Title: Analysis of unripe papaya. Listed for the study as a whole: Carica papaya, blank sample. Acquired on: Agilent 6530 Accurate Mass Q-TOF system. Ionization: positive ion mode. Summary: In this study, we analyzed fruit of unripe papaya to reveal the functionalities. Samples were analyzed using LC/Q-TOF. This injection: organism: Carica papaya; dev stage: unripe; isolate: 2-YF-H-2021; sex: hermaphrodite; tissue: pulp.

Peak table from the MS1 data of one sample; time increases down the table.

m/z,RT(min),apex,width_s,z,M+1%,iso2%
307.195,1.74,2.4e3,6,-,-,-
471.221,1.74,1.9e3,3,-,-,-
145.144,1.74,3.7e3,6,-,-,-
350.227,1.74,2.2e3,3,-,-,-
128.950,1.74,1.5e3,3,-,-,-
308.212,1.74,1.4e3,2,-,-,-
471.215,1.75,2.6e3,4,1,26,-
114.099,1.75,2.5e3,2,-,-,-
140.958,1.75,1.7e3,3,-,-,-
218.101,1.75,4.2e3,2,-,-,-
264.105,1.75,3.6e3,3,-,-,-
188.174,1.75,2.4e3,6,-,-,-
166.070,1.75,2.4e3,4,-,-,-
246.177,1.75,2.4e3,5,-,-,-
273.142,1.75,1.4e3,3,-,-,-
246.096,1.76,3.9e3,3,1,22,-
158.001,1.76,2.1e3,8,-,-,-
146.081,1.76,1.6e3,4,-,-,-
123.078,1.76,1.6e3,3,-,-,-
295.149,1.76,1.6e3,2,-,-,-
130.967,1.76,1.5e3,6,-,-,-
142.084,1.76,1.4e3,4,-,-,-
159.109,1.76,1.3e3,3,-,-,-
300.117,1.76,4.3e3,3,1,20,-
133.095,1.76,1.5e3,3,-,-,-
291.153,1.77,4.2e3,4,1,19,-
115.037,1.77,1.8e3,3,-,-,-
140.953,1.77,1.5e3,2,-,-,-
319.154,1.77,3.7e3,3,1,24,-
97.028,1.77,1.4e3,4,-,-,-
180.081,1.77,1.8e3,3,-,-,-
116.070,1.78,1.8e3,4,-,-,-
342.135,1.78,3.1e3,3,-,-,-
304.148,1.78,2.5e3,3,-,-,-
338.177,1.79,2.1e3,3,-,-,-
194.029,1.79,1.3e3,3,-,-,-
347.119,1.79,3.3e3,3,-,-,-
227.113,1.79,3.7e3,6,-,-,-
298.991,1.80,3.0e3,2,-,-,-
140.009,1.80,2.4e3,5,-,-,-
356.083,1.80,2.1e3,3,-,-,-
385.076,1.80,2.0e3,2,-,-,-
322.862,1.80,2.9e3,3,-,-,-
336.840,1.80,2.8e3,4,-,-,-
223.022,1.80,2.7e3,3,-,-,-
236.902,1.80,2.6e3,3,-,-,-
572.746,1.80,1.9e3,4,-,-,-
352.816,1.80,1.8e3,2,-,-,-
235.055,1.80,1.4e3,4,-,-,-
472.812,1.80,1.3e3,3,-,-,-
375.125,1.81,4.4e3,6,-,-,-
488.786,1.81,3.3e3,4,1,27,50
404.825,1.81,2.5e3,3,-,-,-
352.812,1.81,2.1e3,4,-,-,-
413.080,1.81,2.1e3,4,-,-,-
656.707,1.81,1.8e3,3,-,-,-
265.109,1.81,1.6e3,8,-,-,-
394.038,1.81,1.4e3,4,-,-,-
231.986,1.81,1.7e3,4,-,-,-
504.762,1.81,1.5e3,3,-,-,-
304.062,1.81,1.5e3,3,-,-,-
390.942,1.81,1.3e3,2,-,-,-
321.866,1.81,1.4e3,3,-,-,-
418.950,1.82,3.2e3,4,-,-,-
276.869,1.82,3.2e3,4,-,-,-
510.779,1.82,1.9e3,4,-,-,-
630.684,1.82,1.9e3,2,-,-,-
1030.531,1.82,1.6e3,2,-,-,-
586.874,1.82,1.5e3,4,-,-,-
502.911,1.82,1.3e3,3,-,-,-
678.700,1.82,1.3e3,4,-,-,-
334.989,1.83,2.9e3,4,-,-,-
946.560,1.83,2.2e3,2,1,47,95
878.582,1.83,4.2e3,2,1,46,-
694.677,1.83,4.0e3,3,1,17,67
190.910,1.83,3.6e3,4,-,-,-
778.642,1.83,3.0e3,3,1,24,78
862.603,1.83,2.9e3,3,1,34,72
1132.470,1.83,2.1e3,2,-,-,-
360.828,1.83,1.8e3,4,-,-,-
1130.468,1.83,1.6e3,3,-,-,-
293.847,1.83,1.5e3,3,-,-,-
921.564,1.83,1.5e3,2,-,-,-
670.836,1.83,1.4e3,4,-,-,-
914.591,1.83,1.4e3,2,1,52,-
997.543,1.83,1.3e3,2,1,78,-
1114.490,1.83,1.3e3,2,1,41,-
374.898,1.84,3.6e3,5,-,-,-
462.763,1.84,3.5e3,3,-,-,-
964.553,1.84,3.2e3,1,-,-,-
962.541,1.84,3.0e3,3,1,47,-
461.766,1.84,1.5e3,3,-,-,-
530.748,1.84,1.6e3,3,-,-,-
210.881,1.84,1.5e3,2,-,-,-
712.729,1.85,3.6e3,2,-,-,-
218.041,1.85,2.8e3,4,-,-,-
123.927,1.85,1.6e3,4,-,-,-
528.835,1.85,3.7e3,2,-,-,-
444.874,1.85,3.1e3,3,-,-,-
530.835,1.85,1.7e3,1,-,-,-
790.824,1.85,1.5e3,2,-,-,-
612.801,1.86,4.5e3,1,-,-,-
360.918,1.86,3.5e3,2,-,-,-
632.773,1.86,2.2e3,2,-,-,-
614.795,1.86,1.9e3,3,-,-,-
481.922,1.86,1.6e3,2,-,-,-
571.753,1.86,1.6e3,2,-,-,-
545.815,1.86,1.5e3,2,-,-,-
622.908,1.86,2.5e3,2,-,-,-
319.870,1.86,2.3e3,2,-,-,-
706.866,1.86,2.1e3,2,-,-,-
212.031,1.86,1.3e3,2,-,-,-
236.079,1.86,1.3e3,5,-,-,-
276.956,1.86,2.3e3,2,-,-,-
306.949,1.86,2.2e3,2,-,-,-
390.910,1.86,2.2e3,1,-,-,-
397.960,1.86,1.5e3,1,-,-,-
389.164,1.86,1.3e3,5,-,-,-
406.913,1.86,1.3e3,2,-,-,-
212.843,1.87,3.3e3,4,-,-,-
624.990,1.87,2.6e3,2,-,-,-
259.982,1.87,2.4e3,2,-,-,-
446.969,1.87,2.2e3,1,-,-,-
708.948,1.87,2.2e3,1,-,-,-
224.987,1.87,2.2e3,2,-,-,-
181.961,1.87,2.2e3,2,-,-,-
530.926,1.87,1.7e3,1,-,-,-
351.971,1.87,1.4e3,2,-,-,-
380.091,1.87,4.4e3,6,-,-,-
363.005,1.87,3.3e3,2,-,-,-
632.947,1.87,3.3e3,2,-,-,-
484.011,1.87,3.0e3,2,-,-,-
321.956,1.87,2.9e3,1,1,30,-
464.936,1.87,2.7e3,2,-,-,-
394.991,1.87,2.0e3,2,-,-,-
214.840,1.87,1.3e3,4,-,-,-
382.850,1.87,1.3e3,2,-,-,-
382.978,1.87,1.3e3,1,-,-,-
555.046,1.88,3.1e3,1,-,-,-
563.002,1.88,2.6e3,1,-,-,-
713.038,1.88,1.7e3,1,-,-,-
533.014,1.88,1.5e3,1,-,-,-
201.034,1.88,1.5e3,2,-,-,-
355.047,1.88,3.0e3,2,-,-,-
506.953,1.88,2.6e3,2,-,-,-
289.078,1.88,2.6e3,3,-,-,-
525.057,1.88,2.0e3,2,-,-,-
174.889,1.88,2.0e3,2,-,-,-
325.038,1.88,1.8e3,2,-,-,-
341.020,1.88,1.8e3,1,-,-,-
383.079,1.88,1.6e3,2,-,-,-
256.980,1.88,1.5e3,1,-,-,-
676.967,1.88,1.5e3,1,-,-,-
392.034,1.88,1.3e3,2,-,-,-
344.016,1.88,1.3e3,2,-,-,-
455.111,1.89,3.7e3,4,1,20,-
703.081,1.89,3.2e3,2,1,33,-
167.022,1.89,2.7e3,1,-,-,-
631.049,1.89,2.2e3,3,-,-,-
649.142,1.89,1.5e3,2,1,40,-
169.055,1.89,1.4e3,3,-,-,-
175.223,1.89,1.3e3,2,-,-,-
665.128,1.89,4.3e3,1,1,38,-
303.061,1.89,2.9e3,3,-,-,-
319.031,1.89,2.9e3,4,-,-,-
468.992,1.89,2.7e3,3,-,-,-
463.148,1.89,1.4e3,3,-,-,-
631.140,1.90,2.6e3,6,1,29,-
156.072,1.90,2.5e3,4,-,-,-
450.132,1.90,2.2e3,3,-,-,-
516.132,1.90,1.9e3,4,1,36,-
351.069,1.90,1.5e3,4,-,-,-
141.958,1.90,1.4e3,4,-,-,-
168.054,1.90,1.4e3,2,-,-,-
419.132,1.90,2.7e3,4,1,38,32
302.064,1.90,2.2e3,2,-,-,-
70.030,1.90,2.0e3,6,-,-,-
451.130,1.90,1.8e3,4,-,-,-
466.192,1.90,1.8e3,3,-,-,-
336.083,1.91,2.4e3,4,-,-,-
465.114,1.91,2.4e3,3,-,-,-
466.198,1.91,1.5e3,2,-,-,-
288.084,1.91,1.5e3,2,-,-,-
627.163,1.91,1.4e3,3,1,45,-
643.135,1.91,2.9e3,3,1,36,26
549.209,1.91,2.4e3,5,-,-,-
367.041,1.91,1.3e3,3,-,-,-
547.106,1.91,1.3e3,2,-,-,-
298.115,1.91,2.8e3,1,-,-,-
319.035,1.91,2.4e3,2,-,-,-
174.072,1.91,1.8e3,2,-,-,-
905.293,1.91,1.5e3,3,1,59,48
500.146,1.91,1.4e3,4,-,-,-
446.128,1.91,1.3e3,2,-,-,-
450.139,1.92,2.4e3,2,-,-,-
725.238,1.92,4.2e3,5,1,34,-
212.075,1.92,2.4e3,2,-,-,-
709.154,1.92,1.6e3,3,-,-,-
481.081,1.93,3.3e3,5,-,-,-
117.038,1.93,2.1e3,3,-,-,-
215.099,1.93,1.4e3,5,-,-,-
125.000,1.93,1.3e3,4,-,-,-
242.065,1.93,3.1e3,4,-,-,-
101.070,1.93,2.8e3,4,-,-,-
368.172,1.93,1.7e3,3,-,-,-
98.025,1.93,1.4e3,7,-,-,-
225.093,1.94,4.2e3,2,-,-,-
354.158,1.94,2.4e3,2,-,-,-
172.060,1.94,2.0e3,7,-,-,-
394.089,1.94,1.6e3,4,-,-,-
283.582,1.94,1.4e3,2,-,-,-
194.043,1.94,4.2e3,3,-,-,-
284.085,1.94,2.9e3,1,-,-,-
154.048,1.94,2.0e3,5,-,-,-
152.033,1.94,1.7e3,8,-,-,-
115.048,1.94,1.6e3,4,-,-,-
197.092,1.94,1.4e3,5,-,-,-
245.112,1.94,1.4e3,3,-,-,-
142.048,1.94,1.3e3,8,-,-,-
284.078,1.94,3.5e3,9,-,-,-
128.068,1.94,2.6e3,2,-,-,-
262.103,1.94,2.2e3,3,-,-,-
513.119,1.94,1.7e3,4,-,-,-
294.163,1.94,1.7e3,3,-,-,-
232.084,1.94,1.6e3,5,-,-,-
214.072,1.94,1.5e3,3,-,-,-
213.084,1.94,1.4e3,7,-,-,-
208.068,1.95,2.3e3,4,-,-,-
76.039,1.95,2.0e3,6,-,-,-
195.075,1.95,1.8e3,6,-,-,-
190.070,1.95,3.1e3,6,-,-,-
203.148,1.95,3.0e3,7,-,-,-
298.112,1.95,3.0e3,3,-,-,-
595.116,1.95,2.7e3,2,1,43,34
143.018,1.95,1.9e3,9,-,-,-
659.190,1.95,1.9e3,2,1,49,-
757.165,1.95,1.8e3,2,1,45,37
143.055,1.95,1.5e3,2,-,-,-
427.095,1.95,1.4e3,1,-,-,-
529.092,1.96,2.1e3,2,-,-,-
414.045,1.96,1.4e3,6,-,-,-
122.059,1.96,1.3e3,8,-,-,-
242.069,1.96,2.8e3,4,-,-,-
191.057,1.96,1.7e3,2,-,-,-
212.081,1.96,3.5e3,4,-,-,-
128.064,1.96,3.3e3,1,-,-,-
478.170,1.96,2.7e3,4,-,-,-
188.089,1.96,1.7e3,8,-,-,-
561.043,1.96,1.6e3,3,-,-,-
281.567,1.96,1.5e3,2,-,-,-
166.053,1.97,4.1e3,4,-,-,-
256.090,1.97,4.1e3,7,-,-,-
284.117,1.97,2.3e3,2,-,-,-
275.102,1.97,1.5e3,4,-,-,-
593.191,1.97,1.4e3,6,-,-,-
253.107,1.97,3.9e3,3,-,-,-
821.154,1.97,2.4e3,2,1,30,-
193.057,1.97,2.0e3,4,-,-,-
226.077,1.97,1.7e3,1,-,-,-
313.124,1.97,1.4e3,2,-,-,-
428.172,1.98,3.8e3,7,-,-,-
205.085,1.98,2.1e3,2,-,-,-
707.204,1.98,2.1e3,2,1,45,35
591.186,1.98,1.6e3,2,2,55,-
235.097,1.98,4.2e3,7,-,-,-
208.064,1.98,2.5e3,2,-,-,-
90.054,1.98,2.2e3,5,-,-,-
365.192,1.98,2.0e3,2,-,-,-
222.089,1.98,2.0e3,3,-,-,-
362.595,1.98,1.9e3,2,-,-,-
314.108,1.98,1.8e3,4,-,-,-
625.122,1.98,1.3e3,3,-,-,-
270.118,1.98,2.1e3,4,-,-,-
353.146,1.98,1.5e3,2,-,-,-
231.098,1.99,3.1e3,8,-,-,-
226.074,1.99,1.9e3,7,-,-,-
492.178,1.99,1.5e3,9,-,-,-
245.110,1.99,1.3e3,4,-,-,-
799.277,1.99,1.8e3,4,-,-,-
216.086,1.99,1.7e3,6,-,-,-
255.100,1.99,1.6e3,5,-,-,-
276.113,1.99,1.4e3,2,-,-,-
457.162,2.00,4.2e3,5,-,-,-
312.122,2.00,3.0e3,4,-,-,-
222.094,2.00,1.6e3,2,-,-,-
176.099,2.00,1.6e3,4,-,-,-
800.264,2.00,1.5e3,4,-,-,-
620.205,2.00,1.4e3,3,-,-,-
652.225,2.01,2.8e3,5,-,-,-
194.071,2.01,2.5e3,3,-,-,-
182.080,2.01,2.0e3,4,-,-,-
225.014,2.01,1.9e3,8,-,-,-
126.054,2.01,1.8e3,10,-,-,-
400.142,2.01,3.8e3,6,1,22,-
164.065,2.01,3.6e3,7,-,-,-
212.086,2.01,3.0e3,2,-,-,-
262.094,2.01,2.6e3,2,-,-,-
166.053,2.01,2.4e3,2,-,-,-
221.081,2.01,2.4e3,1,-,-,-
423.086,2.01,1.8e3,4,-,-,-
117.098,2.01,1.8e3,1,-,-,-
639.217,2.01,1.7e3,4,-,-,-
384.084,2.01,1.7e3,2,-,-,-
793.219,2.01,1.7e3,5,-,-,-
619.214,2.01,1.6e3,3,-,-,-
622.663,2.01,1.6e3,4,-,-,-
254.113,2.01,1.5e3,2,-,-,-
703.188,2.01,1.5e3,4,-,-,-
104.070,2.01,4.3e3,5,-,-,-
363.083,2.01,4.1e3,1,-,-,-
505.184,2.01,3.4e3,4,1,28,-
284.118,2.01,2.0e3,3,-,-,-
607.691,2.01,1.4e3,4,-,-,-
875.257,2.01,1.3e3,3,2,65,-
687.211,2.02,3.9e3,4,2,60,-
712.696,2.02,3.6e3,6,-,-,-
344.128,2.02,3.2e3,3,-,-,-
308.108,2.02,2.9e3,10,-,-,-
73.029,2.02,2.4e3,16,-,-,-
199.096,2.02,3.4e3,1,-,-,-
614.176,2.02,2.5e3,5,-,-,-
435.132,2.02,2.5e3,6,1,38,-
487.161,2.02,2.1e3,3,-,-,-
768.239,2.02,1.9e3,4,2,69,-
135.055,2.02,1.8e3,1,-,-,-
366.111,2.02,1.7e3,2,-,-,-
738.147,2.02,1.6e3,5,-,-,-
695.201,2.02,1.5e3,3,-,-,-
698.216,2.02,1.3e3,3,-,-,-
162.075,2.03,4.0e3,16,-,-,-
666.240,2.03,3.7e3,3,-,-,-
867.268,2.03,2.9e3,5,2,73,-
527.155,2.03,2.6e3,6,-,-,-
254.068,2.03,2.4e3,5,-,-,-
534.156,2.03,1.8e3,6,2,35,-
846.299,2.03,1.7e3,4,-,-,-
858.270,2.03,1.5e3,4,-,-,-
516.156,2.03,1.5e3,3,2,88,-
667.235,2.03,1.4e3,2,-,-,-
777.244,2.03,4.1e3,4,2,65,-
55.018,2.03,3.2e3,7,-,-,-
607.192,2.03,3.1e3,5,-,-,-
458.170,2.03,2.5e3,1,-,-,-
81.034,2.03,2.4e3,6,-,-,-
688.214,2.03,1.7e3,4,2,55,-
144.064,2.03,4.4e3,20,-,-,-
704.709,2.03,4.1e3,6,1,23,-
697.722,2.03,2.9e3,6,-,-,-
622.165,2.03,2.9e3,5,1,26,-
189.086,2.03,2.3e3,7,-,-,-
785.233,2.03,1.9e3,5,-,-,-
428.171,2.03,1.7e3,1,-,-,-
139.152,2.03,1.7e3,2,-,-,-
435.631,2.03,1.5e3,4,2,72,-
614.680,2.03,1.3e3,4,-,-,-
205.105,2.04,4.2e3,5,-,-,-
140.060,2.04,3.4e3,6,-,-,-
272.087,2.04,2.8e3,2,-,-,-
178.063,2.04,1.8e3,3,-,-,-
135.059,2.04,1.8e3,1,-,-,-
151.038,2.04,1.5e3,5,-,-,-
384.082,2.04,1.5e3,1,-,-,-
155.021,2.04,1.9e3,4,-,-,-
519.174,2.05,4.2e3,4,1,24,-
187.101,2.05,2.3e3,4,-,-,-
217.074,2.05,1.7e3,4,-,-,-
367.163,2.05,3.0e3,5,-,-,-
713.197,2.05,2.0e3,6,-,-,-
262.090,2.05,1.7e3,2,-,-,-
324.133,2.05,1.6e3,7,-,-,-
165.063,2.05,1.5e3,2,-,-,-
161.091,2.06,3.6e3,6,-,-,-
344.124,2.06,3.2e3,4,-,-,-
448.166,2.06,1.6e3,2,-,-,-
806.177,2.06,3.5e3,6,-,-,-
625.120,2.06,1.6e3,7,-,-,-
146.114,2.06,1.3e3,3,-,-,-
740.154,2.06,1.3e3,5,-,-,-
458.181,2.07,3.0e3,4,-,-,-
837.125,2.07,3.0e3,6,1,33,27
807.174,2.07,2.4e3,9,-,-,-
57.034,2.07,1.4e3,8,-,-,-
115.086,2.08,2.6e3,5,-,-,-
322.124,2.08,2.2e3,6,-,-,-
364.110,2.08,1.5e3,3,-,-,-
534.151,2.08,1.4e3,2,-,-,-
323.141,2.08,3.7e3,6,-,-,-
338.306,2.08,2.8e3,4,-,-,-
129.058,2.08,1.8e3,1,-,-,-
739.153,2.08,2.6e3,6,-,-,-
821.152,2.08,2.5e3,5,1,34,-
428.092,2.08,2.3e3,3,-,-,-
275.993,2.08,1.7e3,2,-,-,-
366.106,2.08,1.6e3,4,-,-,-
275.080,2.08,1.6e3,3,-,-,-
624.226,2.08,1.4e3,6,-,-,-
340.159,2.08,1.3e3,3,-,-,-
707.204,2.09,4.4e3,4,1,32,26
371.099,2.09,3.8e3,8,-,-,-
414.045,2.09,3.5e3,11,-,-,-
